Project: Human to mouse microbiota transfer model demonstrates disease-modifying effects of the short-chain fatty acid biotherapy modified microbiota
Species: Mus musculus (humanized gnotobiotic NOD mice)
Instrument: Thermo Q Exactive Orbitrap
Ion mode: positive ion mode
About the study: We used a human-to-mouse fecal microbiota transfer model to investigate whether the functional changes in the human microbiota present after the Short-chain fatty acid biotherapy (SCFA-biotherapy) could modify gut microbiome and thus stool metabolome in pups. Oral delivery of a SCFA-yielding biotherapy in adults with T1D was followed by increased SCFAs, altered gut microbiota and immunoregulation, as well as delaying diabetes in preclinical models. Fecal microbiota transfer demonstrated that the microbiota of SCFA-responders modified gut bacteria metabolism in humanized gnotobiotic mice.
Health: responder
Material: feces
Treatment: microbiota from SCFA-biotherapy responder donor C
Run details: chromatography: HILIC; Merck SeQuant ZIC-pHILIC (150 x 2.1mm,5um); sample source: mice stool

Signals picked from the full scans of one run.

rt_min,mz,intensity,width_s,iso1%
7.57,351.155,4.3e6,12,-
7.57,309.206,2.4e6,11,-
7.57,389.171,2.2e6,13,-
7.57,621.313,1.5e6,5,33
7.57,225.076,1.3e6,9,-
7.57,311.222,1.3e6,5,-
7.57,362.173,1.2e6,5,-
7.57,245.139,1.2e6,5,-
7.58,387.250,5.4e6,10,-
7.58,630.299,4.2e6,6,-
7.58,397.197,1.6e6,10,-
7.58,291.196,1.5e6,8,-
7.58,245.186,1.4e6,10,-
7.58,603.304,1.2e6,5,-
7.58,327.217,1.1e6,5,-
7.58,338.123,1.1e6,5,-
7.60,235.108,5.7e6,12,-
7.60,639.325,4.9e6,11,-
7.60,611.268,4.5e6,5,-
7.60,400.139,4.5e6,8,26
7.60,355.186,3.9e6,11,-
7.60,522.356,3.5e6,6,26
7.60,701.494,2.8e6,6,43
7.60,281.092,2.4e6,18,-
7.60,453.846,1.8e6,10,-
7.60,524.372,1.5e6,9,-
7.61,520.339,3.7e6,7,37
7.61,425.192,2.8e6,9,-
7.61,391.208,2.8e6,10,-
7.61,369.166,2.6e6,8,-
7.61,238.072,2.1e6,10,-
7.61,378.118,1.2e6,26,-
7.61,250.192,1.2e6,4,-
7.61,235.061,1.2e6,8,-
7.61,320.163,1.1e6,7,-
7.61,408.166,1.1e6,6,-
7.63,352.139,3.9e6,8,-
7.63,118.087,2.9e6,11,-
7.63,482.360,2.7e6,5,-
7.63,313.117,2.7e6,9,-
7.63,316.322,1.5e6,5,-
7.63,356.134,1.3e6,36,-
7.63,319.167,1.3e6,12,-
7.63,300.290,1.2e6,14,-
7.64,302.306,5.7e6,13,-
7.64,380.134,5.0e6,8,22
7.64,327.154,4.2e6,11,-
7.64,243.087,3.8e6,9,-
7.64,287.140,3.4e6,6,-
7.64,254.150,3.3e6,9,-
7.64,308.113,2.8e6,15,-
7.64,280.118,2.7e6,13,-
7.64,363.155,2.1e6,11,-
7.64,480.310,2.1e6,10,-
7.64,266.139,2.0e6,9,-
7.64,366.155,1.8e6,11,-
7.64,198.113,1.8e6,11,-
7.64,302.160,1.4e6,5,-
7.66,338.137,5.7e6,5,-
7.66,342.154,5.7e6,18,-
7.66,323.123,5.4e6,5,-
7.66,155.082,5.3e6,5,-
7.66,324.144,5.3e6,7,-
7.66,228.124,5.2e6,7,-
7.66,168.114,4.7e6,5,-
7.66,298.097,4.7e6,6,-
7.66,279.136,4.6e6,16,-
7.66,206.118,4.6e6,5,-
7.66,402.286,4.5e6,4,-
7.66,336.254,4.3e6,5,-
7.66,296.148,4.1e6,6,-
7.66,268.130,4.0e6,5,-
7.66,325.176,3.9e6,13,-
7.66,243.098,3.9e6,8,-
7.66,326.160,3.6e6,6,-
7.66,208.134,3.5e6,5,-
7.66,323.160,3.5e6,14,-
7.66,306.134,3.4e6,6,-
7.66,248.114,3.3e6,7,-
7.66,208.098,3.3e6,9,-
7.66,326.270,3.3e6,5,-
7.66,353.171,3.1e6,7,-
7.66,364.139,3.0e6,8,-
7.66,354.155,2.9e6,8,-
7.66,520.281,2.9e6,5,-
7.66,316.285,2.8e6,12,-
7.66,293.150,2.8e6,6,-
7.66,344.184,2.7e6,4,-
7.66,479.214,2.7e6,8,-
7.66,379.151,2.6e6,10,-
7.66,154.087,2.5e6,8,-
7.66,196.134,2.5e6,4,-
7.66,478.294,2.4e6,7,-
7.66,312.160,2.4e6,8,-
7.66,290.139,2.3e6,7,-
7.66,333.145,2.3e6,9,-
7.66,412.246,2.3e6,5,-
7.66,336.145,2.2e6,7,-
7.66,283.129,2.2e6,22,-
7.66,278.139,2.2e6,6,-
7.66,350.124,2.1e6,10,-
7.66,473.215,2.1e6,5,-
7.66,338.160,2.1e6,5,-
7.66,334.129,2.0e6,9,-
7.66,301.119,2.0e6,6,-
7.66,452.316,2.0e6,10,-
7.66,257.150,1.9e6,36,-
7.66,280.155,1.9e6,10,-
7.66,298.142,1.9e6,11,-
7.66,234.113,1.9e6,8,-
7.66,400.270,1.9e6,8,-
7.66,234.150,1.9e6,5,-
7.66,277.119,1.8e6,5,-
7.66,444.214,1.8e6,8,-
7.66,272.149,1.8e6,6,-
7.66,251.139,1.8e6,8,-
7.66,275.139,1.7e6,5,-
7.66,368.134,1.7e6,12,-
7.66,316.139,1.7e6,11,-
7.66,332.199,1.7e6,4,-
7.66,286.128,1.7e6,58,-
7.66,329.135,1.6e6,5,-
7.66,358.149,1.6e6,31,-
7.66,381.167,1.6e6,21,-
7.66,346.214,1.6e6,5,-
7.66,367.187,1.5e6,7,-
7.66,308.150,1.5e6,11,-
7.66,435.181,1.5e6,8,-
7.66,298.178,1.5e6,12,-
7.66,330.265,1.4e6,5,-
7.66,316.118,1.4e6,5,-
7.66,242.139,1.4e6,18,-
7.66,304.153,1.3e6,10,-
7.66,357.180,1.3e6,18,-
7.66,456.214,1.3e6,10,-
7.66,265.155,1.2e6,7,-
7.66,339.192,1.2e6,8,-
7.66,372.165,1.2e6,13,-
7.66,388.188,1.1e6,11,-
7.66,232.098,1.1e6,9,-
7.67,283.166,5.3e6,6,-
7.67,541.267,5.1e6,5,-
7.67,224.128,4.7e6,5,-
7.67,334.238,4.0e6,5,-
7.67,239.140,3.8e6,12,-
7.67,477.145,3.7e6,7,-
7.67,329.114,3.6e6,6,-
7.67,262.108,3.5e6,8,-
7.67,174.113,3.2e6,7,-
7.67,321.159,3.2e6,5,-
7.67,542.271,3.0e6,5,-
7.67,254.139,2.8e6,8,-
7.67,361.140,2.7e6,9,-
7.67,297.182,2.6e6,5,-
7.67,188.129,2.6e6,11,-
7.67,250.144,2.6e6,8,-
7.67,343.130,2.5e6,7,-
7.67,468.308,2.4e6,6,-
7.67,299.160,2.4e6,5,-
7.67,212.129,2.3e6,8,-
7.67,153.066,2.3e6,7,-
7.67,307.166,2.3e6,10,-
7.67,184.109,2.2e6,6,-
7.67,220.098,2.2e6,14,-
7.67,428.301,2.1e6,6,-
7.67,317.114,2.1e6,22,-
7.67,349.176,2.1e6,7,-
7.67,273.123,2.1e6,14,-
7.67,200.140,2.0e6,7,-
7.67,326.209,2.0e6,8,-
7.67,365.171,1.9e6,14,-
7.67,307.129,1.8e6,13,-
7.67,320.113,1.8e6,10,-
7.67,326.174,1.7e6,13,-
7.67,336.193,1.7e6,10,-
7.67,253.155,1.7e6,16,-
7.67,431.216,1.7e6,7,-
7.67,640.328,1.7e6,9,-
7.67,378.201,1.7e6,6,-
7.67,258.080,1.6e6,9,-
7.67,395.182,1.6e6,7,-
7.67,389.204,1.6e6,5,-
7.67,350.208,1.6e6,4,-
7.67,321.218,1.6e6,14,-
7.67,314.160,1.5e6,24,-
7.67,329.171,1.5e6,20,-
7.67,180.102,1.5e6,31,-
7.67,302.104,1.4e6,11,-
7.67,411.296,1.4e6,5,-
7.67,393.167,1.4e6,7,-
7.67,330.204,1.3e6,9,-
7.67,379.187,1.2e6,8,-
7.67,422.145,1.1e6,7,-
7.69,332.184,5.2e6,10,-
7.69,255.134,4.7e6,30,-
7.69,263.139,4.5e6,11,-
7.69,172.097,4.4e6,10,-
7.69,292.118,3.6e6,11,-
7.69,549.293,3.3e6,5,51
7.69,556.299,3.3e6,12,48
7.69,340.139,2.9e6,12,-
7.69,335.160,2.6e6,32,-
7.69,264.123,2.6e6,10,-
7.69,375.190,2.6e6,8,-
7.69,336.230,2.4e6,5,-
7.69,269.149,2.4e6,48,-
7.69,300.193,2.4e6,6,-
7.69,337.176,2.4e6,13,-
7.69,218.139,2.4e6,12,-
7.69,306.148,2.1e6,8,-
7.69,429.146,2.1e6,7,-
7.69,364.188,2.0e6,7,-
7.69,347.161,1.9e6,14,-
7.69,312.193,1.8e6,38,-
7.69,394.198,1.5e6,38,-
7.69,261.125,1.5e6,12,-
7.69,305.150,1.4e6,19,-
7.69,260.259,1.4e6,15,-
7.69,300.158,1.3e6,5,-
7.69,317.151,1.2e6,7,-
7.70,270.134,4.0e6,17,-
7.70,341.170,3.8e6,10,-
7.70,252.124,3.7e6,15,-
7.70,367.150,3.1e6,11,-
7.70,314.123,2.8e6,48,-
7.70,377.192,2.4e6,9,-
7.70,258.146,2.3e6,10,-
7.70,452.242,2.2e6,9,-
7.70,255.087,2.2e6,23,-
7.70,269.175,2.2e6,7,-
7.70,337.139,2.1e6,16,-
7.70,301.104,2.1e6,9,-
7.70,297.158,2.1e6,6,-
7.70,228.160,2.0e6,8,-
7.70,190.051,1.9e6,6,-
7.70,216.103,1.9e6,8,-
7.70,304.119,1.6e6,16,-
7.70,423.179,1.4e6,15,-
7.70,227.093,1.3e6,28,-
7.70,535.279,1.3e6,8,-
7.70,258.124,1.3e6,6,-
7.70,384.165,1.2e6,13,-
7.70,274.177,1.1e6,5,-
7.72,296.113,5.3e6,56,-
7.72,226.119,5.1e6,17,-
7.72,142.098,5.0e6,9,-
7.72,222.077,4.8e6,6,-
7.72,284.126,3.8e6,13,-
7.72,290.123,3.1e6,14,-
7.72,364.223,2.7e6,11,-
7.72,186.113,2.6e6,28,-
7.72,263.104,2.6e6,11,-
7.72,269.066,2.6e6,5,-
7.72,228.070,2.5e6,8,-
7.72,278.102,2.2e6,23,-
7.72,276.108,2.1e6,10,-
7.72,318.301,1.7e6,15,-
7.72,133.101,1.5e6,4,-
7.72,195.066,1.3e6,12,-
7.73,248.092,4.3e6,9,-
7.73,156.066,2.6e6,11,-
7.73,331.150,2.0e6,25,-
7.73,345.111,1.7e6,15,-
7.73,309.180,1.7e6,19,-
7.73,230.159,1.6e6,22,-
7.73,352.188,1.3e6,13,-
7.75,216.124,4.4e6,18,-
7.75,658.198,4.2e6,21,35
7.75,284.112,3.2e6,23,-
7.75,295.079,2.2e6,8,-
7.75,264.109,1.7e6,9,-
7.75,278.114,1.4e6,6,-
7.75,408.312,1.3e6,8,-
7.75,388.160,1.1e6,6,-
7.76,98.060,4.1e6,8,-
7.76,506.280,3.7e6,8,32
7.76,339.107,2.7e6,10,-
7.76,230.139,2.6e6,22,-
7.76,217.107,2.0e6,14,-
7.76,200.129,2.0e6,15,-
7.76,108.045,1.3e6,8,-
7.76,332.280,1.3e6,15,-
7.76,386.144,1.1e6,6,-
7.76,383.218,1.1e6,9,-
7.76,225.076,1.1e6,24,-
7.78,184.097,3.1e6,30,-
7.78,290.103,2.9e6,15,-
7.78,231.134,2.9e6,18,-
7.78,415.130,2.5e6,9,-
7.78,282.146,1.6e6,21,-
7.78,149.071,1.5e6,9,-
7.78,467.288,1.2e6,15,-
7.78,332.134,1.2e6,11,-
7.78,181.086,1.1e6,22,-
7.80,288.144,3.4e6,45,-
7.80,224.113,2.3e6,11,-
7.80,276.089,1.7e6,29,-
7.80,398.145,1.6e6,23,-
7.80,181.098,1.3e6,23,-
7.80,162.055,1.1e6,7,-
7.80,208.061,1.1e6,11,-
7.80,125.071,1.1e6,6,-
7.81,287.056,2.5e6,16,-
7.81,214.119,2.2e6,16,-
7.81,365.143,1.8e6,15,-
7.81,162.077,1.3e6,5,-
7.81,437.192,1.2e6,21,-
7.81,189.077,1.2e6,6,-
7.81,261.097,1.2e6,15,-
7.81,261.145,1.2e6,106,-
7.81,598.178,1.1e6,14,-
7.83,223.108,4.3e6,37,-
7.83,300.143,3.4e6,25,-
7.83,369.178,2.3e6,22,-
7.83,257.134,1.2e6,23,-
7.84,158.082,5.6e6,38,-
7.84,493.141,4.6e6,12,-
7.84,226.072,4.4e6,13,-
7.84,266.102,4.4e6,32,-
7.84,239.102,3.8e6,15,-
7.84,282.133,3.6e6,56,-
7.84,234.088,2.4e6,15,-
7.84,322.127,2.1e6,31,-
7.86,252.086,5.2e6,33,-
7.86,316.190,3.9e6,15,-
7.86,182.049,1.5e6,13,-
7.87,294.133,3.8e6,23,-
7.87,298.127,3.2e6,44,-
7.87,315.155,2.4e6,50,-
7.87,225.107,2.4e6,15,-
7.87,248.150,2.0e6,24,-
7.87,267.098,1.6e6,41,-
7.87,210.088,1.2e6,17,-
7.89,166.087,3.1e6,25,-
7.89,260.092,2.6e6,20,-
7.89,370.149,2.2e6,65,-
7.89,124.024,2.1e6,12,-
7.89,124.030,1.8e6,5,-
7.89,405.167,1.7e6,24,-
7.90,198.088,4.1e6,15,-
7.90,362.123,2.2e6,31,-
7.90,196.061,1.1e6,26,-
7.90,166.050,1.0e6,9,-
7.92,333.158,2.6e6,15,-
7.92,190.087,2.3e6,14,-
7.92,235.061,1.7e6,17,-
7.92,400.161,1.4e6,15,-
7.92,331.199,1.2e6,10,-
7.92,449.194,1.0e6,8,-
7.93,238.144,4.2e6,15,-
7.93,269.162,3.6e6,19,-
7.93,233.103,2.5e6,27,-
7.93,173.093,2.4e6,13,-
7.93,280.140,1.6e6,15,-
7.93,134.081,1.4e6,11,-
7.93,435.178,1.2e6,22,-
7.93,209.103,1.1e6,19,-
7.95,293.064,5.3e6,15,17
7.95,120.056,2.3e6,12,-
7.95,320.126,2.0e6,15,-
7.95,159.077,1.7e6,7,-
7.95,234.044,1.2e6,13,-
7.96,556.156,2.6e6,19,-
7.96,628.188,2.2e6,33,-
7.96,338.123,1.4e6,23,-
7.96,268.155,1.4e6,22,-
7.96,285.095,1.1e6,35,-
7.98,190.144,3.9e6,32,-
7.98,194.118,3.2e6,16,-
7.98,301.086,2.7e6,19,-
7.98,141.066,1.3e6,21,-
7.99,128.071,4.0e6,26,-
7.99,397.113,1.7e6,41,-
7.99,318.155,1.2e6,24,-
8.01,245.102,2.4e6,28,-
8.01,124.049,2.1e6,11,-
8.01,264.099,1.7e6,19,-
8.01,208.134,1.1e6,24,-
8.01,341.134,1.1e6,8,-
8.02,224.059,4.7e6,20,-
8.02,128.050,4.4e6,15,-
8.02,140.071,2.1e6,21,-
8.02,118.065,1.5e6,15,-
8.02,115.050,1.5e6,15,-
8.02,408.214,1.5e6,49,-
8.02,484.122,1.3e6,13,-
8.02,192.101,1.2e6,7,-
8.04,265.117,5.2e6,24,-
8.04,189.088,4.3e6,10,-
8.04,210.077,3.6e6,29,-
8.04,213.107,2.7e6,52,-
8.04,414.140,1.5e6,29,-
8.04,211.119,1.5e6,13,-
8.04,297.109,1.4e6,25,-
8.04,286.311,1.1e6,37,-
8.04,327.102,1.0e6,21,-
8.05,215.051,3.9e6,15,-
8.05,318.097,3.5e6,19,-
8.05,440.143,3.2e6,16,-
8.05,192.048,2.7e6,15,-
